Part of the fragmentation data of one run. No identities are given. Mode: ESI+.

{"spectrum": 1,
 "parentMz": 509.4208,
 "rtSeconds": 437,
 "ms2": {"507.345": 1000, "333.198": 73, "177.117": 61, "133.090": 202, "89.062": 124}}

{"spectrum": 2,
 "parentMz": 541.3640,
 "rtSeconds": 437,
 "ms2": {"541.362": 1000, "539.356": 35, "538.855": 86, "538.353": 91, "516.339": 12, "451.220": 9, "318.216": 9, "289.174": 9, "177.118": 31, "144.079": 24, "133.090": 51, "102.069": 10, "99.121": 9, "89.062": 16}}

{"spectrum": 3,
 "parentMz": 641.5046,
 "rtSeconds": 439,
 "ms2": {"639.906": 54, "639.426": 441, "638.894": 54, "638.400": 56, "472.312": 70, "265.175": 47, "221.145": 54, "183.217": 55, "177.118": 360, "133.089": 1000, "131.075": 59, "113.137": 63, "89.061": 421, "85.103": 119}}

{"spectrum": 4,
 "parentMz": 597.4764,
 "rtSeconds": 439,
 "ms2": {"597.477": 65, "595.401": 554, "479.185": 154, "428.280": 98, "415.266": 85, "381.107": 170, "233.084": 162, "183.217": 83, "177.118": 393, "163.080": 83, "149.063": 73, "133.090": 1000, "89.061": 500, "85.104": 78}}

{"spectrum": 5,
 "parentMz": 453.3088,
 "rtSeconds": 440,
 "ms2": {"453.307": 1000, "451.801": 31, "451.302": 113, "450.799": 283, "450.298": 441, "428.284": 37, "333.201": 25, "277.106": 37, "251.087": 40, "233.076": 27, "207.061": 37, "177.119": 47, "133.089": 122, "89.061": 120}}

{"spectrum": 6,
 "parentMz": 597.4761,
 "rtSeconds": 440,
 "ms2": {"595.401": 418, "594.396": 63, "479.179": 76, "381.109": 94, "233.088": 83, "183.217": 154, "177.118": 442, "134.092": 76, "133.090": 1000, "117.095": 63, "113.137": 82, "89.062": 479, "85.104": 96, "71.087": 67}}

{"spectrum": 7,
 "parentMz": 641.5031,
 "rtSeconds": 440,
 "ms2": {"639.423": 220, "638.395": 60, "472.822": 55, "459.298": 61, "221.146": 132, "183.217": 80, "177.118": 366, "134.093": 57, "133.090": 1000, "127.154": 56, "117.095": 58, "99.119": 65, "89.062": 420, "85.102": 60}}

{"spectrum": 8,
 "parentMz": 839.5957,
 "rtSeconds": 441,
 "ms2": {"839.596": 1000, "837.583": 6, "836.647": 5, "133.090": 6}}

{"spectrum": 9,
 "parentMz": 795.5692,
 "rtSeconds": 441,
 "ms2": {"795.569": 1000}}

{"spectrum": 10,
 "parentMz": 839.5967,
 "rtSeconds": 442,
 "ms2": {"839.596": 1000, "177.117": 7, "133.088": 6}}

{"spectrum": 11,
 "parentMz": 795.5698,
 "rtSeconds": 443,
 "ms2": {"795.569": 1000}}

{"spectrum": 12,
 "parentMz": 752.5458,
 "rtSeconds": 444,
 "ms2": {"752.544": 369, "751.541": 1000}}

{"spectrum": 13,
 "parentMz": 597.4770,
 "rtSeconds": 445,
 "ms2": {"594.411": 52, "415.269": 59, "340.230": 54, "221.148": 86, "183.217": 88, "177.119": 387, "134.093": 99, "133.090": 1000, "127.153": 60, "117.094": 77, "113.136": 48, "89.062": 569, "85.103": 123, "71.087": 58}}

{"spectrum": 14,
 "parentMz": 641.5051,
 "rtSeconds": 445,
 "ms2": {"338.120": 137, "337.117": 655, "326.214": 172, "325.210": 1000, "271.273": 50, "221.146": 62, "183.216": 94, "177.118": 295, "134.093": 63, "133.090": 725, "127.152": 46, "113.136": 49, "89.062": 442, "85.102": 82}}

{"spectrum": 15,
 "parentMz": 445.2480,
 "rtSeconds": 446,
 "ms2": {"445.248": 192, "443.350": 1000, "389.184": 90, "315.108": 66, "259.044": 42, "179.074": 52}}

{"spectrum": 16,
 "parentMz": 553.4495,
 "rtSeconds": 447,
 "ms2": {"371.239": 66, "341.237": 71, "340.733": 255, "340.230": 734, "318.217": 68, "271.272": 53, "221.149": 48, "183.219": 91, "177.118": 399, "134.093": 54, "133.090": 1000, "117.093": 43, "89.062": 540, "85.102": 119}}

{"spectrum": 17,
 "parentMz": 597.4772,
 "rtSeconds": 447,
 "ms2": {"415.266": 44, "384.760": 190, "384.259": 427, "221.147": 70, "183.217": 138, "177.118": 411, "134.094": 82, "133.089": 1000, "127.152": 75, "117.095": 69, "99.117": 48, "89.062": 641, "85.103": 133, "71.087": 71}}

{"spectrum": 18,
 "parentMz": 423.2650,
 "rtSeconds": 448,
 "ms2": {"199.007": 160, "181.999": 46, "180.996": 1000, "162.984": 366, "153.000": 518, "134.988": 129}}

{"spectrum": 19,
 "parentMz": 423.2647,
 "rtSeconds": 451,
 "ms2": {"237.060": 44, "199.006": 159, "180.996": 1000, "162.984": 345, "153.000": 531, "134.988": 107}}

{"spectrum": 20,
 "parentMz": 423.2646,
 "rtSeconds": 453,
 "ms2": {"237.060": 43, "199.007": 158, "182.000": 49, "180.995": 1000, "162.984": 340, "153.000": 496, "134.988": 115}}

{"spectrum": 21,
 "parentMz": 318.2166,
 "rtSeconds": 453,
 "ms2": {"318.218": 1000, "296.204": 160, "277.101": 203, "251.088": 519, "233.077": 182, "227.111": 167, "207.061": 413, "205.099": 157, "189.051": 137, "181.046": 180, "163.033": 235, "161.070": 231, "150.067": 412, "149.064": 375}}

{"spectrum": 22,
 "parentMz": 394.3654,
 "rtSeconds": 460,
 "ms2": {"391.764": 264, "377.343": 225, "337.113": 225, "196.133": 229, "195.128": 1000, "133.089": 638, "89.061": 412}}

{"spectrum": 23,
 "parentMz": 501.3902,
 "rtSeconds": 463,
 "ms2": {"501.390": 1000, "499.388": 155, "499.305": 20, "498.287": 38, "459.308": 7, "451.219": 10, "441.337": 9, "433.202": 18, "415.194": 14, "397.174": 8, "389.262": 6, "309.177": 8, "261.119": 16}}

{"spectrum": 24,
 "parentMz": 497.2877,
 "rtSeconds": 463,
 "ms2": {"497.286": 1000, "495.375": 77, "442.232": 54, "441.331": 60, "441.223": 138, "423.214": 47, "395.211": 50, "309.173": 50, "177.118": 49, "133.091": 119, "89.062": 81}}

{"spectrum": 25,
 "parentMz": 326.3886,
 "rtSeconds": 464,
 "ms2": {"326.387": 1000, "187.229": 29, "186.226": 161, "184.209": 15}}

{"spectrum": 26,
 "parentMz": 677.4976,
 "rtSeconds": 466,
 "ms2": {"677.498": 1000, "366.148": 84, "365.146": 391, "338.119": 31, "337.114": 179}}

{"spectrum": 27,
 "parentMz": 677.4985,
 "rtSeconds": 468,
 "ms2": {"677.498": 1000, "366.148": 115, "365.147": 667, "338.118": 47, "337.114": 280}}

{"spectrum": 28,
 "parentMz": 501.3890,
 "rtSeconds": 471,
 "ms2": {"501.390": 1000, "499.389": 114, "451.206": 6, "433.206": 13, "415.191": 6, "261.114": 6}}

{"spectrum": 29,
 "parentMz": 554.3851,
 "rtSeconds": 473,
 "ms2": {"554.386": 1000, "551.886": 17, "551.656": 27, "551.409": 31, "551.374": 47, "337.113": 20, "133.093": 18}}

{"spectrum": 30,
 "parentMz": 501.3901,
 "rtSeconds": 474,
 "ms2": {"501.388": 1000, "499.389": 229, "451.211": 18, "433.202": 21, "415.195": 17, "261.117": 12}}

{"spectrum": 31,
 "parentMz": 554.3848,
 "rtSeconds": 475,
 "ms2": {"554.387": 1000, "552.380": 32, "551.887": 26, "551.381": 64, "385.184": 26, "149.061": 26, "133.089": 61}}

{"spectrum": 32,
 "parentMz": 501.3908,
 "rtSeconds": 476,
 "ms2": {"501.390": 1000, "499.386": 236, "498.379": 13, "451.216": 20, "433.207": 20, "415.197": 19, "261.118": 15}}

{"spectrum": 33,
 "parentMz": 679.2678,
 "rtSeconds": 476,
 "ms2": {"677.499": 424, "366.148": 221, "365.146": 1000, "338.119": 100, "337.114": 466}}

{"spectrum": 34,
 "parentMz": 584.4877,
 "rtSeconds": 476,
 "ms2": {"581.360": 374, "567.461": 361, "371.235": 461, "267.156": 371, "177.117": 929, "133.087": 1000, "127.150": 329, "89.061": 261}}

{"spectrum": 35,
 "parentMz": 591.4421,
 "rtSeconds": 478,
 "ms2": {"591.448": 81, "589.444": 1000, "413.380": 47, "412.377": 269, "411.374": 934}}

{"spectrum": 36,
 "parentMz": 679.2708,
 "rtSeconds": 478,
 "ms2": {"677.498": 1000, "366.149": 197, "365.146": 821, "338.119": 108, "337.115": 427}}

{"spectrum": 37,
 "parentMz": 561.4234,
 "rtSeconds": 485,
 "ms2": {"559.394": 1000, "559.313": 48, "325.208": 70, "175.141": 53, "157.125": 44, "117.094": 45}}

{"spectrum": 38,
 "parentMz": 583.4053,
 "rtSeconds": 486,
 "ms2": {"583.406": 1000, "581.423": 21, "581.335": 19, "580.402": 17, "267.165": 20, "133.088": 23, "117.093": 17, "89.061": 15}}

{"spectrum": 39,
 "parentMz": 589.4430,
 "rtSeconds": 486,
 "ms2": {"589.442": 1000, "587.410": 36, "586.380": 33, "429.392": 32, "412.376": 149, "411.372": 553}}

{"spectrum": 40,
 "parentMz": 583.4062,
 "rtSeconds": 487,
 "ms2": {"583.405": 1000, "581.383": 19, "580.387": 16, "389.262": 24, "337.114": 12, "267.164": 18}}

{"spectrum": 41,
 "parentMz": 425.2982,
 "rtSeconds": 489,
 "ms2": {"425.298": 1000, "385.189": 34, "199.005": 29, "180.990": 54, "173.101": 26, "152.997": 39}}

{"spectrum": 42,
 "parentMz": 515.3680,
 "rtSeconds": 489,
 "ms2": {"515.374": 1000, "513.845": 46, "513.362": 193, "397.286": 98}}

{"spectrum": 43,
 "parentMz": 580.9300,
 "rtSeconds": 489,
 "ms2": {"579.367": 281, "375.131": 185, "337.111": 281, "319.058": 268, "267.161": 231, "263.001": 1000, "180.993": 412, "133.091": 177, "117.093": 323}}

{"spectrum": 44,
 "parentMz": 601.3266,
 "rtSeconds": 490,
 "ms2": {"601.325": 1000, "546.265": 38, "545.260": 158, "528.252": 42, "527.251": 122, "501.272": 44, "500.259": 24, "499.255": 91, "471.188": 76, "443.190": 29, "316.109": 42, "315.104": 324, "259.041": 110, "179.072": 84}}

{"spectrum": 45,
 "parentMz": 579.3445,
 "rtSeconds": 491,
 "ms2": {"449.204": 85, "393.143": 66, "375.130": 61, "319.066": 152, "264.005": 95, "263.002": 1000, "244.991": 178, "237.057": 88, "235.006": 341, "219.010": 75, "216.995": 63, "199.005": 94, "180.994": 393, "162.983": 89}}

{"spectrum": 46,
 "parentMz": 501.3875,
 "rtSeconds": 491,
 "ms2": {"501.387": 1000, "499.389": 181, "499.289": 30, "498.370": 25, "498.287": 75, "451.211": 22, "433.211": 24}}

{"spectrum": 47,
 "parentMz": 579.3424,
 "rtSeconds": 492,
 "ms2": {"449.205": 76, "375.129": 59, "319.066": 134, "264.006": 89, "263.002": 1000, "244.990": 205, "237.058": 84, "235.006": 372, "219.011": 75, "216.995": 82, "199.006": 88, "180.994": 429, "162.983": 83, "152.997": 73}}

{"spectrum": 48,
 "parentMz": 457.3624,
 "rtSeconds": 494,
 "ms2": {"457.361": 1000, "199.028": 178, "171.035": 71, "153.022": 79, "127.043": 70, "109.030": 33}}

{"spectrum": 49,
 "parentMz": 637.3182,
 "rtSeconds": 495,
 "ms2": {"637.318": 426, "583.263": 56, "582.259": 330, "581.256": 1000, "526.196": 101, "525.191": 311, "469.129": 47, "394.098": 66, "393.096": 333, "337.031": 237, "147.119": 71}}

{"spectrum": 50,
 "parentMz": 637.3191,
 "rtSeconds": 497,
 "ms2": {"637.320": 380, "583.259": 52, "582.260": 319, "581.256": 1000, "526.194": 90, "525.192": 335, "469.128": 67, "394.101": 74, "393.096": 395, "337.113": 41, "337.032": 307, "147.119": 94}}

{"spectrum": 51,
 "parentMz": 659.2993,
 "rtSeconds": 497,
 "ms2": {"659.302": 1000, "657.469": 153, "133.087": 50}}

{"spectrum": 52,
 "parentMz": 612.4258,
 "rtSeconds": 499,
 "ms2": {"612.425": 1000, "610.356": 37, "609.895": 33, "609.387": 37, "609.348": 50, "608.885": 25, "561.251": 16, "315.100": 20, "283.271": 32, "269.142": 30, "263.005": 16, "179.071": 15, "177.118": 16, "89.062": 17}}

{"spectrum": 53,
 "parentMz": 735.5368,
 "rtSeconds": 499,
 "ms2": {"735.537": 1000, "733.470": 79, "732.478": 45, "601.314": 36, "337.112": 43}}

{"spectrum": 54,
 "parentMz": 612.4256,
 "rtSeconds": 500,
 "ms2": {"612.425": 1000, "610.395": 30, "610.345": 28, "609.918": 21, "609.388": 48, "609.336": 68, "608.885": 37, "417.246": 23, "389.259": 19, "389.180": 21, "283.272": 21, "269.140": 17, "265.126": 27, "209.066": 30}}

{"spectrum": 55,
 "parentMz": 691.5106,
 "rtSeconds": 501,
 "ms2": {"691.511": 1000, "689.447": 27, "689.375": 87, "688.434": 25, "337.113": 22}}

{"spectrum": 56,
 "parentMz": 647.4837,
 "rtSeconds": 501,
 "ms2": {"647.483": 1000, "338.117": 47, "337.113": 544}}

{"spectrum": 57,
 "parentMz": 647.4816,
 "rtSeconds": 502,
 "ms2": {"647.484": 1000, "644.409": 44, "338.113": 111, "337.112": 933}}

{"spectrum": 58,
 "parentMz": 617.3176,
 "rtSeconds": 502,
 "ms2": {"617.317": 1000, "615.451": 141, "614.438": 125, "613.933": 153, "561.254": 149, "558.028": 212, "540.017": 926, "478.001": 384, "476.004": 129, "455.999": 160, "393.976": 132, "389.179": 160, "315.107": 325, "269.143": 191}}

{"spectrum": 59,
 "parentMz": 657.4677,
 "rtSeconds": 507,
 "ms2": {"657.468": 1000, "655.451": 12, "655.412": 7, "654.364": 6, "338.115": 6, "337.113": 10, "311.291": 7, "309.281": 6, "133.088": 8}}

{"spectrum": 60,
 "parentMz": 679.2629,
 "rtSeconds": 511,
 "ms2": {"366.147": 236, "365.144": 1000, "338.115": 91, "337.111": 474, "309.284": 45}}

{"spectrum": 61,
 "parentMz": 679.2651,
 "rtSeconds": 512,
 "ms2": {"366.148": 245, "365.144": 1000, "338.114": 80, "337.112": 477, "309.289": 46}}

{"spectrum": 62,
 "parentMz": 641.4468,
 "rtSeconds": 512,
 "ms2": {"641.447": 1000, "639.886": 16, "639.411": 22, "638.409": 14, "389.262": 12, "338.115": 12, "337.111": 53, "326.211": 11, "325.204": 82, "175.138": 14, "133.087": 14}}

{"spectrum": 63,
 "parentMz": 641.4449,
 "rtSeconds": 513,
 "ms2": {"641.447": 1000, "639.883": 10, "639.435": 19, "639.398": 19, "639.347": 10, "638.415": 13, "389.258": 9, "337.109": 27, "325.205": 59, "297.286": 10, "233.183": 8, "186.130": 22, "157.111": 10}}

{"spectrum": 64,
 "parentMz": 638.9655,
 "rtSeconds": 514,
 "ms2": {"637.462": 310, "637.384": 248, "635.449": 252, "505.348": 229, "401.294": 207, "389.257": 355, "338.115": 198, "337.111": 655, "331.222": 221, "325.207": 1000, "310.288": 238, "309.288": 829, "175.136": 200, "117.095": 384}}

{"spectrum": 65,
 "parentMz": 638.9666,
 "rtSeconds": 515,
 "ms2": {"637.409": 407, "636.438": 441, "505.346": 194, "447.297": 177, "337.113": 986, "326.210": 328, "325.208": 1000, "309.288": 234, "175.141": 180, "117.091": 422}}

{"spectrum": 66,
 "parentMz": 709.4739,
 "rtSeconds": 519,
 "ms2": {"709.474": 943, "707.497": 153, "707.424": 77, "706.526": 65, "445.324": 71, "401.295": 124, "367.135": 44, "366.147": 204, "365.143": 1000, "337.111": 55, "323.092": 120}}

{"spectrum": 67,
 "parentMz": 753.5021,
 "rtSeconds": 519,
 "ms2": {"753.500": 1000, "751.521": 91, "750.534": 26, "750.461": 34, "507.283": 46, "463.249": 22, "446.325": 35, "445.321": 115, "445.248": 25, "401.293": 46, "383.286": 33, "367.118": 66, "337.102": 26, "323.096": 61}}

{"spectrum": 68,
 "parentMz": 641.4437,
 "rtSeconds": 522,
 "ms2": {"641.444": 1000, "639.392": 72, "637.904": 26, "338.116": 37, "337.111": 82, "326.206": 54, "325.209": 138, "169.029": 33, "133.087": 37}}

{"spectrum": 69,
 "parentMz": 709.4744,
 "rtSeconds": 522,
 "ms2": {"709.476": 1000, "707.498": 153, "707.415": 110, "706.524": 48, "706.393": 34, "481.266": 38, "445.321": 53, "402.299": 51, "401.294": 166, "366.147": 142, "365.144": 757, "337.110": 44, "323.093": 83, "279.060": 31}}

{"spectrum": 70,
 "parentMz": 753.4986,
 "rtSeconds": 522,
 "ms2": {"753.502": 1000, "751.528": 60, "489.347": 38, "445.326": 109, "401.299": 83, "383.275": 26, "367.119": 98, "357.265": 26, "339.253": 21, "337.109": 26, "323.093": 35, "279.068": 26}}

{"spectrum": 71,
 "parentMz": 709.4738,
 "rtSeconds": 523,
 "ms2": {"709.474": 1000, "707.504": 125, "707.409": 60, "706.403": 41, "445.324": 60, "401.296": 116, "367.123": 32, "366.145": 193, "365.143": 754, "357.272": 38, "339.260": 39, "337.113": 66, "323.093": 123, "279.068": 61}}

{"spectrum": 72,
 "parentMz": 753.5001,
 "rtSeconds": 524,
 "ms2": {"753.501": 1000, "751.540": 58, "751.440": 37, "670.470": 38, "446.315": 18, "445.323": 51, "401.293": 100, "367.123": 71, "367.096": 23, "357.266": 41, "339.252": 35, "337.111": 44, "323.093": 66, "279.057": 26}}

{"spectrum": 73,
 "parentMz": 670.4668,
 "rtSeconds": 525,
 "ms2": {"670.467": 1000, "668.532": 17, "668.465": 13, "667.524": 41, "667.456": 48, "667.420": 40, "621.432": 18, "563.385": 16, "505.345": 12, "447.295": 20, "365.144": 26, "325.206": 15, "186.128": 15, "117.093": 13}}

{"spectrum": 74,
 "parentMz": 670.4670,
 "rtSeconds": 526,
 "ms2": {"670.467": 1000, "668.510": 11, "668.414": 12, "667.519": 18, "667.425": 28, "621.431": 12, "505.338": 12, "447.296": 12, "365.142": 22, "331.214": 11, "175.136": 9, "117.090": 9, "115.078": 9, "89.060": 10}}

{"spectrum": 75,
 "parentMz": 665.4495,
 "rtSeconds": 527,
 "ms2": {"665.446": 1000, "663.470": 121, "621.437": 41, "447.303": 52, "401.295": 78, "389.257": 49, "365.142": 96, "357.268": 120, "325.201": 39, "323.092": 69, "279.067": 32, "215.149": 31, "175.137": 88, "117.092": 53}}

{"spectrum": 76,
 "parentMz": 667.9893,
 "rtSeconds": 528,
 "ms2": {"666.452": 303, "665.446": 1000, "563.383": 41, "447.302": 44, "437.236": 49, "407.217": 51, "401.293": 78, "365.139": 61, "357.272": 160, "323.094": 86, "313.244": 46}}

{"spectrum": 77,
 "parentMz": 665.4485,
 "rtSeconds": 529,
 "ms2": {"665.450": 1000, "663.473": 120, "663.404": 59, "563.381": 29, "401.295": 108, "389.256": 30, "365.145": 58, "358.272": 29, "357.270": 105, "339.256": 30, "325.201": 36, "323.091": 50, "313.241": 39, "279.070": 39}}

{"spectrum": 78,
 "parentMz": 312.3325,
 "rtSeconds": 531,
 "ms2": {"312.333": 1000, "310.311": 42, "150.063": 31, "149.062": 655, "105.035": 136, "88.076": 130}}

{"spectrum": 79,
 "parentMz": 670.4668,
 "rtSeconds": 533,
 "ms2": {"670.464": 1000, "668.505": 35, "668.421": 35, "667.447": 101, "408.227": 20, "407.214": 27, "366.150": 31, "365.142": 36, "325.197": 27, "197.012": 19, "115.076": 29}}

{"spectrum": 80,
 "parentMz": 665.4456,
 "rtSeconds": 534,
 "ms2": {"665.447": 1000, "663.473": 151, "663.400": 43, "419.223": 35, "402.296": 48, "401.297": 64, "365.142": 53, "358.276": 37, "357.270": 172, "325.203": 56, "323.097": 54, "313.243": 60, "279.065": 48, "115.076": 33}}

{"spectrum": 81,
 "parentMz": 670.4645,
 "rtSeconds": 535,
 "ms2": {"670.464": 1000, "668.959": 86, "668.448": 58, "667.450": 165, "407.214": 42, "389.176": 36, "365.142": 46, "337.117": 36, "325.210": 55, "197.012": 92}}

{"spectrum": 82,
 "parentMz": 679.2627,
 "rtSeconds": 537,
 "ms2": {"366.145": 248, "365.142": 1000, "338.116": 79, "337.111": 398, "175.138": 40, "117.092": 68}}

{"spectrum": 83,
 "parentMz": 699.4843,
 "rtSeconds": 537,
 "ms2": {"699.487": 1000, "697.486": 9, "621.427": 18, "505.348": 24, "447.305": 16, "389.254": 19, "337.110": 13, "175.131": 12, "157.105": 12, "117.093": 23, "99.086": 10}}

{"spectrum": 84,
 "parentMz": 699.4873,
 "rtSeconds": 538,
 "ms2": {"699.486": 1000, "697.492": 11, "696.443": 5, "621.434": 8, "563.385": 7, "505.336": 17, "447.295": 14, "389.260": 14, "365.147": 5, "337.107": 8, "331.211": 5, "233.179": 8, "175.134": 14, "117.092": 9}}

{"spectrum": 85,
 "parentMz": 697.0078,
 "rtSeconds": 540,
 "ms2": {"695.456": 562, "694.470": 467, "679.473": 404, "621.420": 489, "563.382": 673, "505.339": 757, "447.305": 581, "389.259": 529, "331.218": 434, "233.178": 772, "175.138": 515, "157.104": 606, "117.092": 1000, "99.082": 541}}

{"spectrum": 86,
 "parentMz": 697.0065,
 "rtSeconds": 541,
 "ms2": {"695.471": 204, "693.472": 157, "665.609": 245, "621.423": 202, "563.391": 294, "505.339": 302, "447.300": 212, "401.363": 544, "389.256": 225, "384.332": 1000, "255.164": 160, "215.151": 175, "175.137": 150, "117.091": 377}}

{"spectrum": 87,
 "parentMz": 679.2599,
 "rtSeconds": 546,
 "ms2": {"677.454": 52, "646.638": 61, "645.639": 217, "382.391": 60, "381.389": 251, "366.145": 232, "365.141": 1000, "364.361": 58, "338.115": 124, "337.110": 445, "117.092": 44}}

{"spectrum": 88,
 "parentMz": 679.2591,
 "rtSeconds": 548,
 "ms2": {"645.638": 99, "381.388": 94, "366.145": 226, "365.142": 1000, "338.115": 83, "337.110": 464}}

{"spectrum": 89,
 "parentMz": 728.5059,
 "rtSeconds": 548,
 "ms2": {"728.506": 1000, "726.504": 16, "726.182": 23, "725.988": 16, "725.840": 34, "725.627": 18, "725.491": 42, "724.980": 44, "724.618": 13, "505.341": 10, "447.292": 11, "313.204": 10, "157.105": 13, "117.089": 19}}

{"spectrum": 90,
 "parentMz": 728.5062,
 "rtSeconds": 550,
 "ms2": {"728.506": 1000, "726.174": 10, "725.831": 22, "725.501": 23, "724.981": 12, "621.430": 14, "563.385": 14, "505.345": 13, "447.303": 11, "389.256": 12, "313.207": 8, "233.182": 9, "175.136": 12, "117.090": 8}}

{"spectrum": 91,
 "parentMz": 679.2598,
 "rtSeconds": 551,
 "ms2": {"645.639": 108, "381.391": 75, "367.147": 42, "366.145": 195, "365.142": 1000, "338.113": 72, "337.110": 467}}

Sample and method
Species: Homo sapiens
MS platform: maXis
Preparation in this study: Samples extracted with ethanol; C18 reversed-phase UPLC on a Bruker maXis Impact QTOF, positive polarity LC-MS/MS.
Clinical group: healthy late preterm infant
Method: C18 RP-UPLC maXis Impact positive mode
Material: skin swab
Keywords: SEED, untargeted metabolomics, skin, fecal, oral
